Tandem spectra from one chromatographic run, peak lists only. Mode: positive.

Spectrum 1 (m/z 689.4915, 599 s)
ion 97.075: 31
ion 116.104: 27
ion 239.050: 28
ion 465.223: 42
ion 577.353: 100
ion 578.350: 46
ion 578.450: 43
ion 579.429: 37
ion 670.408: 35
ion 687.401: 30

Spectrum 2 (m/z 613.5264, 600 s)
ion 115.090: 100
ion 116.069: 38
ion 133.093: 20
ion 159.079: 22
ion 235.199: 18
ion 349.307: 14
ion 368.306: 20
ion 385.294: 47
ion 385.325: 31
ion 403.338: 16

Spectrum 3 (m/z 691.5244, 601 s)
ion 143.075: 13
ion 161.085: 14
ion 467.262: 16
ion 577.370: 21
ion 579.369: 49
ion 579.430: 25
ion 580.384: 24
ion 581.417: 13
ion 689.379: 18
ion 689.508: 100

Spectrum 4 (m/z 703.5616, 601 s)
ion 95.094: 34
ion 137.050: 56
ion 137.073: 100
ion 563.481: 50
ion 563.526: 33
ion 581.465: 34
ion 589.437: 67
ion 589.483: 32
ion 643.446: 45
ion 700.858: 35

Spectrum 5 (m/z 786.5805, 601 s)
ion 195.008: 6
ion 275.131: 6
ion 560.315: 6
ion 672.452: 11
ion 674.439: 12
ion 675.437: 10
ion 782.523: 8
ion 783.562: 8
ion 784.561: 14
ion 786.582: 100

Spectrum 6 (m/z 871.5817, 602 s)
ion 519.369: 14
ion 519.398: 14
ion 533.240: 45
ion 592.202: 15
ion 592.256: 45
ion 592.286: 38
ion 593.257: 67
ion 594.258: 40
ion 594.316: 34
ion 871.575: 100

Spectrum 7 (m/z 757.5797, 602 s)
ion 184.079: 91
ion 431.205: 79
ion 645.370: 100
ion 645.439: 72
ion 645.477: 68
ion 646.429: 78
ion 691.496: 80
ion 697.606: 50
ion 755.441: 86
ion 755.510: 63

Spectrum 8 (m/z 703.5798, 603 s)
ion 137.067: 100
ion 138.079: 15
ion 191.147: 16
ion 519.346: 17
ion 563.489: 36
ion 589.423: 19
ion 589.462: 48
ion 590.456: 15
ion 686.519: 16
ion 701.573: 15

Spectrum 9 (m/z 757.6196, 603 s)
ion 189.054: 36
ion 247.088: 39
ion 266.108: 43
ion 363.180: 36
ion 403.293: 39
ion 503.064: 39
ion 528.730: 38
ion 645.444: 79
ion 691.485: 51
ion 755.522: 100

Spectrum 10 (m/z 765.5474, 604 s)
ion 133.118: 11
ion 157.127: 11
ion 243.060: 13
ion 246.191: 11
ion 318.172: 12
ion 340.175: 13
ion 367.178: 12
ion 705.512: 12
ion 719.493: 19
ion 765.548: 100

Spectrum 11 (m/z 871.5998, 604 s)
ion 533.203: 23
ion 533.269: 47
ion 533.316: 17
ion 534.276: 21
ion 592.201: 20
ion 592.249: 26
ion 592.295: 66
ion 593.289: 100
ion 594.285: 45
ion 641.421: 13

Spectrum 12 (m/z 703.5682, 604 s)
ion 137.067: 60
ion 191.141: 16
ion 326.273: 12
ion 563.494: 20
ion 563.531: 12
ion 564.514: 24
ion 589.484: 25
ion 590.492: 13
ion 645.478: 16
ion 703.565: 100

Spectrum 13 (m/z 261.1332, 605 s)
ion 116.986: 63
ion 124.120: 73
ion 151.064: 100
ion 159.088: 49
ion 178.171: 99
ion 219.132: 90
ion 220.174: 75
ion 230.859: 84
ion 235.880: 99

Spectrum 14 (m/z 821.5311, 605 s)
ion 691.483: 12
ion 713.461: 11
ion 730.514: 11
ion 745.493: 36
ion 746.489: 22
ion 765.513: 18
ion 765.576: 12
ion 819.572: 16
ion 819.618: 12
ion 821.523: 100

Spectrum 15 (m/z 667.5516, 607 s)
ion 115.086: 100
ion 116.079: 33
ion 133.097: 36
ion 159.074: 37
ion 265.264: 29
ion 349.267: 28
ion 368.285: 35
ion 385.298: 48
ion 403.296: 32
ion 665.551: 48

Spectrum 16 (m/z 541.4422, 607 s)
ion 120.966: 22
ion 121.097: 22
ion 235.021: 13
ion 235.042: 17
ion 261.127: 68
ion 262.133: 35
ion 280.182: 14
ion 401.278: 78
ion 402.300: 33
ion 541.441: 100

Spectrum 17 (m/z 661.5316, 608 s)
ion 115.082: 29
ion 136.059: 100
ion 137.066: 84
ion 165.132: 33
ion 369.335: 32
ion 416.270: 29
ion 547.448: 26
ion 548.446: 26
ion 643.495: 34
ion 644.479: 30

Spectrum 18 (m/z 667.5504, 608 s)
ion 109.102: 26
ion 115.081: 87
ion 115.088: 100
ion 133.098: 70
ion 333.296: 28
ion 339.294: 32
ion 367.286: 27
ion 385.307: 40
ion 397.353: 41
ion 403.321: 54

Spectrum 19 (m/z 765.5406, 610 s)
ion 138.015: 7
ion 246.971: 6
ion 424.280: 5
ion 597.529: 8
ion 705.413: 13
ion 706.434: 11
ion 720.534: 9
ion 742.023: 6
ion 746.402: 8
ion 765.545: 100

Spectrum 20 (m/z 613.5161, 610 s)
ion 115.087: 100
ion 116.078: 37
ion 239.090: 37
ion 349.268: 32
ion 349.313: 30
ion 355.067: 31
ion 367.294: 36
ion 367.324: 35
ion 385.267: 30
ion 385.302: 65

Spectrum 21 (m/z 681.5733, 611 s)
ion 115.089: 100
ion 116.078: 15
ion 133.097: 18
ion 159.078: 16
ion 349.282: 19
ion 368.280: 19
ion 385.249: 16
ion 385.295: 36
ion 403.317: 18
ion 403.346: 22

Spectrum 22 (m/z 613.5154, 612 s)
ion 115.090: 100
ion 116.075: 49
ion 167.045: 33
ion 211.206: 29
ion 221.092: 49
ion 231.084: 32
ion 355.079: 86
ion 356.049: 40
ion 385.308: 32
ion 403.318: 40

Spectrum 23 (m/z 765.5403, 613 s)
ion 115.086: 65
ion 197.087: 85
ion 272.104: 62
ion 461.305: 56
ion 695.506: 57
ion 697.486: 75
ion 705.292: 100
ion 705.365: 76
ion 706.385: 59
ion 747.515: 70

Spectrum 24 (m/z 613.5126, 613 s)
ion 115.086: 100
ion 116.074: 42
ion 159.084: 42
ion 349.264: 44
ion 350.267: 47
ion 368.303: 28
ion 385.319: 51
ion 386.318: 39
ion 403.342: 31
ion 613.512: 52

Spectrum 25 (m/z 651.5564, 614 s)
ion 115.090: 100
ion 116.059: 21
ion 116.084: 19
ion 333.293: 36
ion 351.295: 51
ion 352.288: 38
ion 353.286: 32
ion 369.308: 48
ion 648.393: 20
ion 651.563: 22

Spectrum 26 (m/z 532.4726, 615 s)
ion 109.113: 34
ion 131.096: 100
ion 167.997: 37
ion 250.201: 35
ion 254.295: 38
ion 259.746: 40
ion 272.839: 35
ion 484.433: 43
ion 490.079: 41
ion 530.571: 35

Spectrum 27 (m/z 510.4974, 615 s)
ion 95.092: 13
ion 254.250: 100
ion 255.221: 13
ion 255.241: 14
ion 268.263: 8
ion 272.252: 14
ion 272.285: 9
ion 273.277: 8
ion 282.272: 37
ion 283.269: 9

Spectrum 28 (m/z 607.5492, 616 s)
ion 97.086: 14
ion 115.086: 100
ion 115.115: 14
ion 141.063: 14
ion 305.303: 13
ion 351.252: 15
ion 351.330: 35
ion 370.348: 16
ion 541.344: 15
ion 605.514: 14

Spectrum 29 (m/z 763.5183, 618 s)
ion 124.090: 9
ion 164.164: 10
ion 272.086: 9
ion 366.154: 9
ion 629.547: 23
ion 655.531: 10
ion 656.513: 8
ion 725.536: 12
ion 761.611: 10
ion 763.524: 100

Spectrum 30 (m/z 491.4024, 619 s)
ion 115.959: 65
ion 117.955: 88
ion 422.236: 47
ion 447.381: 77
ion 448.928: 30
ion 488.329: 55
ion 489.257: 100
ion 489.379: 68

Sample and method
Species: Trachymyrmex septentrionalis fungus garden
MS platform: maXis
Study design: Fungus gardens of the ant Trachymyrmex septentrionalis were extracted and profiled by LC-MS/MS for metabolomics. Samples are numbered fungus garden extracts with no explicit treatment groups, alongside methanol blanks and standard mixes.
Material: fungus garden
Extract: DCM:MeOH 2:1
Method: C18 UHPLC, maXis Q-TOF ESI
Title: 20180213 NSF FGA metadata MassIVE
Accession: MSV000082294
